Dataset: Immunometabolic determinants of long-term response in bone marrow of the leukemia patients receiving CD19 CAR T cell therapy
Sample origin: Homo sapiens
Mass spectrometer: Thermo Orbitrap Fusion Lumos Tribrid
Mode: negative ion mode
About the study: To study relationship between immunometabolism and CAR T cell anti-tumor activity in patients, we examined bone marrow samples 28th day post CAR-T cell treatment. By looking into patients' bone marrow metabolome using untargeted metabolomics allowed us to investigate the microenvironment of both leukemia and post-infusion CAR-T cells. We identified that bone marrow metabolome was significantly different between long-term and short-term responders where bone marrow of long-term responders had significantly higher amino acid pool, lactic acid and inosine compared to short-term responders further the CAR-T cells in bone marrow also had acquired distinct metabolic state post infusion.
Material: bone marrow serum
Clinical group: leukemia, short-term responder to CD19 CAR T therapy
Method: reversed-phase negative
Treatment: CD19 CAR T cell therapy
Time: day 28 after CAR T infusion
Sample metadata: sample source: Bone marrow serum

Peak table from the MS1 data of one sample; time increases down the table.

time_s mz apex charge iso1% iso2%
58 742.9697 3.9e5 - - -
58 674.9827 3.8e5 - - -
58 944.8938 3.7e5 - - -
58 1303.2683 3.4e5 - - -
58 711.8737 2.8e5 - - -
58 1028.9362 2.6e5 - - -
58 1012.8791 2.6e5 - - -
58 903.8880 2.4e5 - - -
58 729.8508 2.3e5 - - -
58 1268.7719 1.3e6 1 33 -
58 1234.7778 1.2e6 - - -
58 1047.4729 1.1e6 - - -
58 688.9985 8.8e5 - - -
58 1167.2925 8.5e5 - - -
58 1216.7584 8.4e5 - - -
58 621.0110 7.8e5 - - -
58 775.3429 7.6e5 - - -
58 178.2995 6.4e5 - - -
58 1070.8028 6.0e5 - - -
58 979.3043 5.9e5 - - -
58 1065.1450 5.6e5 - - -
58 910.8981 5.5e5 - - -
58 1110.4699 4.7e5 3 116 -
58 591.9059 4.3e5 - - -
58 1251.4339 4.3e5 - - -
58 1178.4546 4.2e5 - - -
58 1065.4789 4.1e5 - - -
58 1370.7539 3.9e5 - - -
58 1002.8136 3.8e5 - - -
58 1223.4464 3.7e5 - - -
58 1352.7328 3.7e5 - - -
58 1412.7332 3.2e5 - - -
59 1042.1481 1.3e6 - - -
59 1087.4718 1.2e6 - - -
59 1070.1351 1.1e6 - - -
59 665.3749 1.1e6 2 83 -
59 1110.1351 1.1e6 - - -
59 1073.2987 1.0e6 1 30 -
59 1115.4599 9.8e5 - - -
59 1302.7646 9.7e5 - - -
59 1024.8097 8.9e5 - - -
59 1114.7779 8.5e5 1 99 -
59 1002.1474 8.2e5 - - -
59 1141.2861 7.0e5 - - -
59 1175.2801 6.2e5 - - -
59 1138.4563 6.0e5 - - -
59 1116.1277 5.1e5 - - -
59 1182.7655 4.8e5 - - -
59 1344.7464 4.8e5 - - -
59 1143.4463 4.8e5 - - -
59 1042.8161 4.3e5 - - -
59 103.2046 4.3e5 - - -
59 1149.2731 3.6e5 2 143 -
59 1246.1094 3.4e5 - - -
59 1088.1409 3.3e5 - - -
59 1115.2802 3.3e5 - - -
59 1046.8735 3.3e5 - - -
59 1184.1151 3.0e5 - - -
59 1296.7590 3.0e5 - - -
59 606.9953 2.9e5 - - -
59 835.9019 2.8e5 - - -
59 1208.7716 1.3e6 - - -
59 1039.3053 1.2e6 2 81 -
59 1133.2995 1.1e6 2 95 -
59 1242.7655 1.0e6 1 31 -
59 1107.2927 1.0e6 2 100 -
59 1093.1323 9.0e5 - - -
59 1336.7591 9.0e5 - - -
59 1276.7592 8.4e5 - - -
59 809.3366 7.7e5 - - -
59 979.4847 7.5e5 - - -
59 741.3487 7.3e5 - - -
59 1160.7851 7.3e5 - - -
59 843.3299 7.2e5 - - -
59 1201.2866 7.0e5 2 103 -
59 911.3167 6.5e5 2 98 -
59 842.9102 5.9e5 - - -
59 1188.7719 5.5e5 - - -
59 1166.1093 5.5e5 - - -
59 1098.1207 4.7e5 - - -
59 1025.1447 4.5e5 - - -
59 974.4948 3.6e5 - - -
59 1081.2848 3.6e5 - - -
59 1075.7924 2.9e5 - - -
60 264.9343 1.2e6 - - -
60 552.8585 1.1e6 - - -
60 1013.2981 6.5e5 2 111 -
60 1054.7807 1.2e6 - - -
60 952.7978 8.2e5 - - -
60 1028.7718 7.2e5 - - -
61 178.2963 9.9e5 - - -
62 336.7885 1.3e6 - - -
62 239.0166 1.2e6 - - -
62 260.9985 9.4e5 - - -
62 131.0462 8.7e5 - - -
63 154.8810 1.3e6 - - -
63 135.8948 1.1e6 - - -
63 161.8503 7.0e5 - - -
63 183.9631 6.1e5 - - -
63 146.0824 9.1e5 - - -
